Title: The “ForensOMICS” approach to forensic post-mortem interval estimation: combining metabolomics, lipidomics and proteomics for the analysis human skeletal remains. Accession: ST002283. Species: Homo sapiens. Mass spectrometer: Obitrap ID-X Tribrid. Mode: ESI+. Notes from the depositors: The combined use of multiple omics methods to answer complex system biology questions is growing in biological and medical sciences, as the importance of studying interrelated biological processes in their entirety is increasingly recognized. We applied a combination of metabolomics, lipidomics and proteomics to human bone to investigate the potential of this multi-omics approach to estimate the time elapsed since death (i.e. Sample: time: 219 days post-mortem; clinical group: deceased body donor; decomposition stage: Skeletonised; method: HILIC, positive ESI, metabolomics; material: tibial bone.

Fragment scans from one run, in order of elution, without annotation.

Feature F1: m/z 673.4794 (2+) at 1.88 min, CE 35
133.0853 = 1000
177.1114 = 535
1300.9186 = 401
317.9474 = 313
173.4636 = 296
941.0073 = 292
291.2988 = 264
173.4568 = 254
571.1539 = 253
635.2999 = 251
407.3739 = 238
183.7304 = 233
206.4451 = 228
133.2962 = 217
149.4157 = 186
147.3759 = 175
126.0812 = 169
150.1856 = 167
142.0149 = 166
119.3580 = 153

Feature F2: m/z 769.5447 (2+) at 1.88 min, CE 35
133.0854 = 1000
177.1114 = 625
769.5438 = 501
221.1376 = 394
761.5327 = 329
341.3408 = 247
173.4586 = 211
761.0300 = 179
385.3670 = 175
199.1246 = 170
243.1507 = 138
1004.6137 = 126
1092.6671 = 124
309.1897 = 120
916.5639 = 115
1301.9247 = 111
1213.8739 = 109
960.5895 = 108
1048.6393 = 108
1257.8989 = 108
1168.8423 = 107
1345.9535 = 107
1136.6938 = 101
1005.6205 = 100
1049.6479 = 99
353.2164 = 98
1212.8715 = 97
1256.8942 = 97

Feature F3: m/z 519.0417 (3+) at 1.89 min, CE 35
133.0853 = 1000
177.1114 = 568
173.4588 = 505
221.1375 = 388
243.1506 = 257
199.1245 = 233
547.3311 = 135
265.1635 = 128
591.3581 = 109
385.3675 = 97
423.5961 = 95
341.3407 = 91
309.1891 = 89
353.2153 = 87
283.1746 = 85
355.7916 = 76
769.5396 = 67
828.5167 = 63
503.3055 = 62
608.3814 = 62
229.6507 = 61
860.6614 = 60
652.4107 = 57
131.0699 = 56
207.6382 = 56
960.5942 = 54
635.3822 = 53
546.8375 = 51

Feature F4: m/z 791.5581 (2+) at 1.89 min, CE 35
133.0853 = 1000
793.0617 = 665
793.5626 = 498
177.1114 = 480
173.4602 = 394
134.0887 = 208
221.1375 = 186
785.0503 = 120
784.5484 = 120
283.1742 = 110
342.3443 = 104
341.3410 = 101
1391.9857 = 97
1303.9354 = 94
221.6394 = 92
178.1147 = 87
793.4287 = 85
1347.9664 = 82
1259.9026 = 81
222.1403 = 79
1214.8785 = 78
175.0957 = 68
265.1634 = 68
353.2162 = 66
309.1899 = 64
251.6638 = 64
385.3669 = 63
919.5714 = 62

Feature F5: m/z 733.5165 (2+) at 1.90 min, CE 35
133.0853 = 1000
177.1113 = 530
221.1374 = 327
173.4617 = 267
725.5042 = 198
313.3090 = 173
733.5165 = 169
357.3356 = 153
309.1898 = 136
1141.8164 = 126
199.1245 = 108
1004.6154 = 107
265.1635 = 106
1185.8435 = 106
1048.6437 = 103
725.0003 = 102
960.5901 = 100
916.5637 = 98
1229.8662 = 97
243.1506 = 94
353.2160 = 93
1228.8661 = 92
229.6508 = 91
397.2427 = 90
1140.8138 = 89
1096.7899 = 89
1092.6700 = 84
1273.8910 = 83

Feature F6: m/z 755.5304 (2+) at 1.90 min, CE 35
133.0853 = 1000
177.1114 = 539
221.1375 = 308
755.5279 = 273
747.5168 = 173
313.3089 = 173
357.3355 = 125
199.1245 = 110
747.0150 = 102
353.2162 = 87
265.1635 = 84
131.0697 = 84
1185.8428 = 80
1228.8673 = 78
1184.8374 = 77
283.1741 = 76
1048.6406 = 76
1140.8151 = 75
1004.6162 = 75
243.1506 = 74
1273.8928 = 73
1229.8700 = 73
309.1897 = 71
1317.9207 = 71
1092.6691 = 70
175.0959 = 70
1097.7902 = 68
1272.8916 = 68

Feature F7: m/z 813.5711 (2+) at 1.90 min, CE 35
177.1115 = 1000
813.5688 = 791
221.1375 = 570
805.5575 = 474
341.3405 = 338
385.3670 = 246
199.1245 = 242
309.1897 = 187
805.0552 = 182
353.2162 = 180
243.1506 = 176
1345.9481 = 163
397.2426 = 160
1257.8955 = 158
229.6510 = 156
1300.9178 = 155
1136.6923 = 146
265.1636 = 145
1048.6399 = 142
1092.6655 = 142
175.0958 = 140
1433.9991 = 138
1301.9226 = 136
1213.8718 = 136
161.1166 = 136
1256.8942 = 135
1389.9757 = 132
355.7916 = 126

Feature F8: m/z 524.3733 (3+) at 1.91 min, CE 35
133.0854 = 1000
177.1115 = 562
221.1377 = 382
199.1246 = 225
243.1507 = 109
313.3090 = 108
283.1742 = 95
353.2162 = 84
173.4642 = 83
309.1897 = 82
155.0985 = 78
591.3568 = 78
265.1638 = 73
175.0959 = 67
357.3353 = 67
229.6510 = 66
635.3821 = 64
547.3318 = 61
652.4089 = 60
251.6637 = 59
146.0933 = 56
696.4349 = 54
397.2425 = 52
608.3831 = 50
134.0887 = 49
221.6393 = 48
173.4549 = 45
832.6292 = 44

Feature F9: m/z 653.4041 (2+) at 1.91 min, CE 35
133.0852 = 1000
177.1113 = 436
1185.7125 = 431
1184.7096 = 422
221.1375 = 361
225.1263 = 342
635.4966 = 232
147.3560 = 194
121.0641 = 191
1080.6418 = 175
308.2569 = 168
593.3616 = 168
147.0798 = 166
147.3454 = 156
173.4581 = 155
356.9685 = 154
147.3657 = 150
199.1235 = 140
646.7826 = 128
384.9738 = 126
117.0904 = 124
740.4570 = 122
1142.3625 = 119
198.4511 = 115
592.8586 = 112
367.2983 = 111
1009.9292 = 110
298.1336 = 108

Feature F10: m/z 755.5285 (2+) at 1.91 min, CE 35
133.0854 = 1000
177.1115 = 464
757.0319 = 393
748.0179 = 191
221.1376 = 182
134.0887 = 163
313.3091 = 135
748.5190 = 122
178.1148 = 116
173.4635 = 106
1230.8698 = 102
357.3354 = 101
1186.8439 = 90
1318.9227 = 82
314.3126 = 81
221.6394 = 79
1274.8955 = 78
229.6509 = 77
199.1245 = 76
1098.7921 = 73
358.3386 = 72
222.1408 = 70
353.2164 = 69
131.0698 = 62
283.1743 = 61
1054.7653 = 60
1050.6487 = 60
175.0958 = 59

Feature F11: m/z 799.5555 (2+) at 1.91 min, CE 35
133.0853 = 1000
173.4594 = 753
177.1114 = 327
799.5529 = 130
221.1371 = 104
313.3091 = 77
175.0953 = 62
134.0886 = 57
252.8253 = 56
428.7804 = 55
421.3357 = 54
199.1252 = 53
372.7725 = 53
413.1573 = 50
161.1164 = 49
304.0192 = 48
212.9329 = 46

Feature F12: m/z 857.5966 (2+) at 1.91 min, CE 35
173.4618 = 1000
177.1115 = 254
850.0852 = 199
221.1373 = 177
859.1018 = 166
1479.0189 = 125
1435.0031 = 113
1478.0189 = 105
849.5805 = 99
353.2180 = 94
1346.9539 = 91
265.1632 = 89
1345.9479 = 78
341.3407 = 78
533.8726 = 77
1169.8378 = 75
251.6641 = 72
382.0607 = 68
471.6987 = 68
681.6860 = 68
263.2399 = 67
337.4448 = 66
721.8641 = 65
215.6325 = 63
161.1165 = 62
150.1157 = 58
205.5146 = 57
305.7796 = 55

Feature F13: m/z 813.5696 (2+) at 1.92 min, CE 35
815.0739 = 1000
815.5750 = 586
177.1113 = 460
221.1373 = 244
806.5606 = 191
341.3406 = 139
178.1147 = 125
1391.9834 = 113
807.0627 = 111
1347.9552 = 105
1259.9105 = 95
386.3700 = 93
385.3676 = 89
283.1743 = 89
222.1410 = 84
309.1895 = 83
342.3432 = 83
1303.9358 = 83
816.0591 = 81
1094.6733 = 78
147.3627 = 72
173.4618 = 68
1171.8597 = 67
265.1634 = 67
1050.6445 = 65
175.0955 = 65
1138.7072 = 63
1182.7208 = 62

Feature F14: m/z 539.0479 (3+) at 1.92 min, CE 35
177.1114 = 1000
173.4588 = 710
221.1377 = 390
199.1244 = 352
243.1504 = 285
155.0988 = 168
591.3549 = 151
357.3364 = 146
313.3091 = 139
949.1360 = 131
273.6764 = 119
353.2174 = 118
309.1905 = 117
265.1635 = 114
283.1749 = 113
679.4094 = 110
415.2519 = 108
503.3058 = 106
671.6871 = 102
635.3821 = 95
737.3146 = 94
1152.9708 = 93
894.8237 = 91
500.2510 = 90
832.6281 = 90
144.5932 = 89
251.6641 = 89
981.4593 = 86

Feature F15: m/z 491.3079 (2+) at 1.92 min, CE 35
105.0693 = 1000
860.5179 = 392
133.0853 = 313
121.0641 = 265
173.4625 = 223
861.5218 = 104
165.0903 = 93
177.1115 = 92
147.0799 = 87
843.4909 = 82
221.1376 = 60
269.1534 = 56
309.1904 = 42
199.1246 = 40

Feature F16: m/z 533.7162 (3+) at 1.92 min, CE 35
173.4651 = 1000
173.4554 = 907
133.0853 = 793
177.1113 = 468
221.1374 = 456
199.1253 = 282
1474.8436 = 258
1573.3737 = 239
547.3297 = 226
279.5212 = 210
930.9575 = 209
302.8757 = 201
470.4542 = 198
248.9053 = 196
948.3506 = 190
340.8452 = 189
367.8228 = 187
316.0067 = 180
168.7079 = 173
168.8404 = 173
243.1512 = 169
242.9175 = 168
140.3638 = 165
142.5807 = 149

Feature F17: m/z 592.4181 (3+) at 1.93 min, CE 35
177.1113 = 1000
173.4644 = 907
173.4549 = 551
221.1375 = 450
334.2404 = 246
243.1507 = 219
784.4908 = 195
1439.6910 = 174
433.9890 = 166
199.1243 = 153
464.8565 = 145
388.7751 = 145
599.8716 = 145
332.9926 = 137
221.6397 = 137
184.2898 = 133
227.7142 = 129
290.1344 = 127
235.8965 = 124
177.0365 = 121
226.6455 = 120
196.4848 = 117
159.7437 = 116
194.9559 = 110
150.6610 = 104

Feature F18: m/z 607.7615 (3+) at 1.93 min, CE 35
177.1114 = 1000
221.1375 = 515
341.3405 = 219
199.1244 = 209
243.1506 = 189
265.1632 = 173
385.3673 = 144
679.4099 = 134
173.4600 = 133
309.1897 = 123
229.6507 = 117
353.2178 = 113
221.6393 = 113
992.7397 = 111
1037.7744 = 110
767.4646 = 104
784.0469 = 89
270.8393 = 88
251.6637 = 88
635.3872 = 85
178.1151 = 80
295.6905 = 76
836.0854 = 71
949.7210 = 66
768.4643 = 66
283.1739 = 65
904.6942 = 64
723.4467 = 64

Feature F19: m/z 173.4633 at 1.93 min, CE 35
59.9328 = 1000
108.8950 = 995
75.0028 = 909
55.8926 = 893
64.0247 = 870

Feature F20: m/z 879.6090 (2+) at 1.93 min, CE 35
173.4615 = 1000
177.1114 = 582
221.1373 = 274
341.3399 = 172
871.5980 = 159
872.0897 = 135
353.2151 = 111
175.0955 = 109
1524.4999 = 108
248.1287 = 99
221.6390 = 98
1303.9592 = 98
638.9250 = 90
172.8333 = 88
313.7569 = 86
179.1727 = 83
168.1264 = 83
171.9819 = 80

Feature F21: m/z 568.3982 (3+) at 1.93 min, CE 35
177.1115 = 1000
221.1377 = 579
199.1246 = 307
353.2165 = 173
243.1506 = 157
357.3363 = 150
265.1637 = 147
309.1899 = 135
313.3093 = 135
155.0984 = 134
635.3848 = 114
173.4569 = 114
229.6511 = 105
146.0930 = 104
251.6639 = 99
784.4887 = 96
740.4620 = 95
397.2431 = 93
679.4108 = 90
221.6393 = 89
207.6379 = 85
591.3593 = 79
876.6581 = 78
723.4367 = 70
175.0958 = 70
828.5151 = 69
964.7126 = 65
1004.6201 = 63

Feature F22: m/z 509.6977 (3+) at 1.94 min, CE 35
133.0853 = 1000
177.1114 = 626
173.4605 = 558
221.1374 = 459
199.1240 = 136
309.1899 = 135
243.1504 = 134
591.3574 = 123
207.6377 = 119
313.3082 = 92
168.1064 = 80
229.6509 = 74
265.1638 = 72
353.2174 = 69
547.3323 = 67
1249.1791 = 63
251.6637 = 62
305.9475 = 61
178.1143 = 60
734.3768 = 60
828.5161 = 59
990.4543 = 58
242.1140 = 55
435.0373 = 55
155.0989 = 55
185.7001 = 54
163.0016 = 42
134.8048 = 41

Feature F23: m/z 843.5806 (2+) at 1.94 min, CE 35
177.1115 = 1000
843.5785 = 559
835.5679 = 554
221.1378 = 505
313.3092 = 310
147.3616 = 261
173.4590 = 228
357.3355 = 215
1317.9180 = 210
1405.9790 = 177
309.1890 = 173
199.1246 = 171
1360.9325 = 169
147.3515 = 160
265.1648 = 160
1268.7651 = 149
943.5769 = 141
353.2148 = 133
175.0961 = 131
1312.7957 = 124
1493.0273 = 123
445.2852 = 122
441.5469 = 121
147.3705 = 121
1228.8668 = 118
526.6804 = 115
481.5975 = 111
1174.2557 = 110

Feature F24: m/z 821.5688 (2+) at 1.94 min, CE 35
173.4603 = 1000
177.1113 = 562
221.1376 = 439
814.0579 = 245
313.3089 = 182
357.3350 = 178
175.0962 = 118
823.0751 = 111
1405.9729 = 110
813.5493 = 109
358.3404 = 105
1451.0067 = 97
309.1898 = 96
207.6377 = 92
1230.8579 = 88
1301.8905 = 87
243.1494 = 78
397.2429 = 78
353.2150 = 76
382.9613 = 75
585.1865 = 72
412.7514 = 71
566.8874 = 70
906.9146 = 69
974.1899 = 67
398.7009 = 67
459.2733 = 63
199.4192 = 62

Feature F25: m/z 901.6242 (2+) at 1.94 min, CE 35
177.1114 = 1000
173.4575 = 715
221.1373 = 526
894.1124 = 417
893.6082 = 357
903.1291 = 339
341.3406 = 286
1269.7732 = 265
385.3671 = 233
199.1238 = 180
1523.0621 = 177
1357.8289 = 177
309.1898 = 174
1522.0764 = 163
1137.7012 = 162
397.2421 = 158
353.2164 = 158
1478.0223 = 152
173.4666 = 150
265.1638 = 149
1390.9690 = 145
1226.7565 = 142
243.1509 = 141
894.6154 = 141
342.3435 = 141
1049.6479 = 132
1566.0665 = 130
1093.6660 = 121

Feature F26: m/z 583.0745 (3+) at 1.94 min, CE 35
177.1113 = 1000
221.1373 = 773
173.4636 = 518
199.1243 = 399
243.1502 = 309
313.3089 = 274
265.1635 = 217
357.3350 = 177
173.4541 = 176
353.2158 = 161
309.1895 = 149
679.4095 = 146
229.6508 = 146
740.4613 = 141
155.0983 = 141
920.6783 = 132
363.7882 = 127
146.0931 = 126
964.7070 = 124
397.2427 = 122
635.3844 = 118
696.4360 = 112
283.1742 = 109
221.6396 = 107
591.3580 = 106
207.6375 = 105
832.6288 = 103
960.5887 = 103

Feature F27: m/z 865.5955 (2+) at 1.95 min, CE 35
177.1113 = 1000
865.5938 = 894
221.1374 = 611
857.5817 = 480
313.3089 = 370
357.3355 = 335
1361.9465 = 222
309.1898 = 194
175.0957 = 191
265.1632 = 176
1494.0272 = 176
353.2164 = 167
251.6640 = 161
858.0831 = 159
1185.8402 = 155
1449.9979 = 151
1180.7211 = 149
1136.6982 = 148
283.1747 = 144
1405.9677 = 143
1092.6660 = 142
1229.8713 = 141
1538.0586 = 140
1225.7516 = 137
857.0782 = 137
1272.8940 = 130
1317.9199 = 126
229.6506 = 123

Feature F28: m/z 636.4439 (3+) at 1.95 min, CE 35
173.4554 = 1000
173.4651 = 985
177.1114 = 814
221.1382 = 388
385.3684 = 280
509.7981 = 235
639.4317 = 226
1002.3883 = 222
556.4380 = 221
946.7389 = 220
199.1244 = 195
298.7499 = 194
156.0630 = 192
215.3897 = 191
177.5207 = 190
185.2191 = 189
211.4529 = 180
223.8295 = 178
330.5879 = 178
212.6770 = 176

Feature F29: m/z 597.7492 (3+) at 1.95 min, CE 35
173.4637 = 1000
177.1114 = 998
221.1375 = 450
173.4542 = 369
270.7188 = 168
1683.0730 = 143
199.1253 = 136
313.3093 = 133
1559.8059 = 128
243.1497 = 124
1227.7931 = 123
785.7289 = 122
809.8091 = 116
386.2490 = 113
265.1638 = 112
221.5118 = 110
249.7410 = 109
327.0354 = 109
157.4590 = 102
285.0298 = 97
190.0636 = 97
144.5936 = 95
153.1690 = 94
155.8114 = 94
152.6780 = 92
147.4963 = 86

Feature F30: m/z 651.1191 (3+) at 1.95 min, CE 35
173.4606 = 1000
177.1114 = 518
221.1376 = 463
199.1246 = 247
341.3408 = 179
229.6510 = 152
1172.0281 = 144
775.4786 = 143
836.0939 = 135
840.9490 = 130
385.3671 = 129
228.6429 = 115
1048.6393 = 111
714.9430 = 105
251.6645 = 99
221.6376 = 99
893.8903 = 97
324.9468 = 93
223.1535 = 89
208.5978 = 84
277.1147 = 82
198.0517 = 80
164.9529 = 76
155.4908 = 75
235.6751 = 75

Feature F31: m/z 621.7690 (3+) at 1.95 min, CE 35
173.4599 = 1000
177.1116 = 770
704.5443 = 509
269.3876 = 497
490.5558 = 493
222.3341 = 490
794.4398 = 488
359.6234 = 472
270.4195 = 471
470.5407 = 440
844.6334 = 438
373.1489 = 433
361.7532 = 424
189.6245 = 396
155.2970 = 387
165.5539 = 356

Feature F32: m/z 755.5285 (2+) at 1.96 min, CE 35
173.4607 = 1000
133.0854 = 217
631.9652 = 114
470.9630 = 113
483.5688 = 108
449.7968 = 105
256.7693 = 99
155.7731 = 90
157.4323 = 90
177.5677 = 90
143.1982 = 87
134.4556 = 86
150.4714 = 86
142.5856 = 85

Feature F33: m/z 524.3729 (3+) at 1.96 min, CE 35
133.0853 = 1000
173.4587 = 900
177.1114 = 564
221.1375 = 306
309.1901 = 164
155.0975 = 115
672.1768 = 98
386.7209 = 97
283.1748 = 92
218.2130 = 91
283.0358 = 87
159.5644 = 81
201.3010 = 80
174.2071 = 79
158.4557 = 75
148.7534 = 74
153.6948 = 73
147.7137 = 66

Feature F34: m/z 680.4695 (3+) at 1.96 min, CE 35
173.4579 = 1000
177.1115 = 231
221.1373 = 148
663.4471 = 147
281.8812 = 122
337.4385 = 114
346.5218 = 113
508.9771 = 110
483.6945 = 108
297.8427 = 106
377.8354 = 101
530.0095 = 100
441.8580 = 100
348.5436 = 100
173.2200 = 93

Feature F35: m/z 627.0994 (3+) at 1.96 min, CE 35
173.4591 = 1000
177.1113 = 335
387.5481 = 99
243.1509 = 96
499.2571 = 96
221.1376 = 95
199.1250 = 93
522.6138 = 91
425.3022 = 89
344.0309 = 88
558.3106 = 85
157.3040 = 74
190.2128 = 72
152.3416 = 60
149.5907 = 60

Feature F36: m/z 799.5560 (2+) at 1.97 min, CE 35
133.0851 = 1000
177.1112 = 467
799.5536 = 343
173.4586 = 274
221.1373 = 271
791.5414 = 176
313.3090 = 156
199.1242 = 122
265.1633 = 105
357.3350 = 101
243.1501 = 91
309.1897 = 91
353.2164 = 91
175.0959 = 87
791.0411 = 84
1273.8953 = 79
341.7752 = 75
1092.6670 = 75
1228.8695 = 74
397.2425 = 73
1316.9163 = 72
1317.9213 = 70
1136.6962 = 69
1229.8671 = 68
1048.6376 = 59
178.1143 = 57
1361.9489 = 56
1185.8468 = 55

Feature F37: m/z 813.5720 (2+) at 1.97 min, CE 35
173.4632 = 1000
177.1114 = 229
173.4536 = 215
908.1158 = 92
341.3411 = 91
376.7721 = 90
1405.8275 = 86
418.7497 = 83
239.6194 = 78
200.4235 = 77
184.9725 = 74
409.4225 = 73
204.8243 = 72
343.3506 = 71
154.3640 = 69
230.9538 = 65

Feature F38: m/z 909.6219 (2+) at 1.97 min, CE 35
909.6222 = 1000
177.1113 = 988
221.1374 = 538
313.3091 = 377
901.6070 = 255
357.3360 = 227
199.1241 = 173
251.6637 = 155
1224.7473 = 150
161.1165 = 132
397.2422 = 130
229.6510 = 129
1356.8228 = 123
1538.0559 = 122
1361.9617 = 121
1269.7733 = 120
1181.7311 = 118
1494.0291 = 118
901.1080 = 118
265.1639 = 118
1493.0206 = 118
1625.0973 = 114
309.1893 = 110
1316.9121 = 110
283.1737 = 109
353.2160 = 108
1312.7975 = 107
1448.9888 = 107

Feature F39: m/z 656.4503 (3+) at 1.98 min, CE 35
173.4637 = 1000
177.1114 = 514
173.4543 = 310
221.1377 = 263
251.6641 = 240
243.1509 = 172
323.7304 = 149
406.0922 = 134
1665.8600 = 132
237.2649 = 130
679.2362 = 125
838.5000 = 122
938.5197 = 120
340.5421 = 120
214.1458 = 116
170.5605 = 113
353.4765 = 112
177.9984 = 103
162.6204 = 101
158.7048 = 93

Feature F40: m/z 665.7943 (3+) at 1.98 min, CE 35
173.4611 = 1000
177.1112 = 205
657.9575 = 106
1624.2120 = 102
281.3062 = 102
613.7604 = 99
343.6300 = 93
818.7441 = 91
1624.4590 = 89
1276.8925 = 88
243.1497 = 85
289.7597 = 84
264.3834 = 84
215.5104 = 83
181.6634 = 79
218.2569 = 79
181.9488 = 76
245.6597 = 75
224.7343 = 73
161.9507 = 67
163.1818 = 61

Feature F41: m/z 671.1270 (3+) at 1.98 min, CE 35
173.4588 = 1000
1917.8259 = 171
221.1371 = 140
1603.1591 = 130
177.1113 = 120
1320.8563 = 101
323.8266 = 99
1727.5930 = 98
918.2983 = 96
1667.3148 = 93
636.3721 = 90
194.1625 = 88
222.4803 = 86
241.8048 = 84
406.3846 = 81
165.1349 = 72
157.6007 = 60

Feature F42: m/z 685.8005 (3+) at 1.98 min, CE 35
177.1114 = 1000
173.4645 = 918
173.4570 = 778
1579.7350 = 642
932.4061 = 570
251.6645 = 560
190.0437 = 548
199.1251 = 536
357.8801 = 521
158.6251 = 520
307.4652 = 518
395.3560 = 509
196.2648 = 495
174.3409 = 454
160.1347 = 440
198.6910 = 416

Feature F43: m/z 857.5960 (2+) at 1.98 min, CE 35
177.1115 = 1000
173.4593 = 665
221.1376 = 639
850.0832 = 527
849.5795 = 522
341.3404 = 347
1389.9854 = 332
283.1739 = 320
199.1241 = 316
385.3673 = 312
1435.0195 = 264
386.3705 = 252
161.1164 = 252
1346.9427 = 237
1301.9180 = 233
1434.0337 = 210
1169.8539 = 203
1345.9580 = 202
175.0958 = 183
1626.6973 = 179
1269.7709 = 177
513.2913 = 175
353.2162 = 170
342.3423 = 167
219.1218 = 164
241.8425 = 163
159.9792 = 158
257.7653 = 150

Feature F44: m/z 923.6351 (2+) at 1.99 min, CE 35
177.1114 = 1000
173.4569 = 786
925.1398 = 714
221.1377 = 553
916.1224 = 389
915.6207 = 375
341.3416 = 360
265.1631 = 329
1478.0260 = 292
385.3676 = 279
229.6508 = 233
309.1902 = 224
1655.1398 = 223
173.4662 = 216
1357.8175 = 206
1567.1005 = 194
243.1504 = 186
155.0985 = 183
1269.7865 = 182
1181.7148 = 178
1401.8577 = 171
326.2162 = 170
175.0959 = 158
355.0687 = 158
1389.9752 = 154
1313.7985 = 146
569.2079 = 145
1180.7190 = 145

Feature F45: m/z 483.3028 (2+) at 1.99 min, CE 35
121.0642 = 1000
133.0853 = 655
165.0904 = 434
177.1114 = 258
221.1375 = 179
209.1160 = 161
173.4615 = 127
684.4107 = 94
147.0797 = 88
147.3524 = 81
131.0699 = 78
147.3611 = 74
635.3825 = 67
265.1631 = 62
652.4060 = 61
199.1244 = 60
147.3713 = 60
283.1745 = 58
239.5700 = 57
336.2422 = 55
147.3315 = 54
370.4715 = 53
155.0992 = 51
181.5272 = 51
379.6280 = 50
147.3415 = 47
300.6528 = 46
102.0670 = 46

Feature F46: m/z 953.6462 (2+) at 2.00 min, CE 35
173.4561 = 1000
953.6584 = 788
173.4660 = 594
177.1115 = 441
945.6331 = 265
357.3359 = 216
221.1371 = 204
313.3084 = 172
945.1273 = 169
1225.7472 = 154
946.1348 = 153
1445.8802 = 148
1269.7662 = 123
161.1171 = 122
155.0990 = 119
858.0710 = 118
1147.9026 = 112
421.3867 = 110
309.1898 = 107
320.5060 = 102
210.1693 = 95
225.2093 = 95
196.8543 = 92
158.2719 = 86
198.3023 = 77

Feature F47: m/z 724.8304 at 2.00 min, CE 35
89.0599 = 1000
133.0862 = 692
87.0442 = 345
177.1126 = 296
85.1013 = 182
406.8523 = 94
117.0911 = 91
606.2862 = 90
398.2521 = 84
545.8383 = 83
221.1381 = 80
356.1417 = 79
297.2720 = 73

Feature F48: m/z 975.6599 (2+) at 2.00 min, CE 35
177.1114 = 1000
975.6576 = 689
221.1374 = 446
967.6466 = 388
173.4634 = 372
313.3095 = 310
1890.5612 = 265
265.1636 = 265
309.1904 = 257
777.1304 = 250
1538.7255 = 238
756.0258 = 237
173.4563 = 228
237.1433 = 217
360.9833 = 209
595.3309 = 208
193.3207 = 202
363.0869 = 202
251.1469 = 184
230.1942 = 176
189.3473 = 172
161.1165 = 169

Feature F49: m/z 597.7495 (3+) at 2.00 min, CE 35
177.1112 = 1000
221.1370 = 781
173.4574 = 530
243.1506 = 497
1757.5562 = 458
962.5848 = 442
193.3453 = 421
1622.8199 = 413
898.1211 = 401
489.0713 = 398
1323.9324 = 392
738.7977 = 384
637.6667 = 384
256.1382 = 363
254.7550 = 359
217.0189 = 333
158.3457 = 330
173.4643 = 330
226.6950 = 322
153.6103 = 302
145.9678 = 299

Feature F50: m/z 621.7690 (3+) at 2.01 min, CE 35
173.4641 = 1000
173.4547 = 452
177.1117 = 363
1836.1631 = 212
221.1377 = 211
1229.2151 = 206
188.2395 = 197
1425.9664 = 189
889.9269 = 185
1186.5507 = 177
898.8289 = 176
312.5399 = 169
541.3423 = 166
276.2773 = 161
172.2911 = 150
184.1740 = 145
156.2586 = 143
245.4987 = 140
169.9647 = 138
199.7276 = 134
166.4171 = 120

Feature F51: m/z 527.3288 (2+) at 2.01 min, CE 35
133.0853 = 1000
121.0642 = 773
165.0903 = 533
173.4604 = 492
177.1113 = 403
209.1163 = 173
221.1381 = 165
652.4102 = 154
1037.7980 = 146
518.8127 = 140
295.0151 = 136
340.2090 = 132
991.2755 = 127
236.7441 = 121
376.1221 = 119
585.2236 = 116
201.7828 = 113
271.0650 = 113
446.3463 = 113
327.2007 = 112
214.0665 = 109
211.2107 = 101
102.0670 = 88
122.1416 = 81
115.7849 = 79
116.6902 = 77
101.6475 = 71
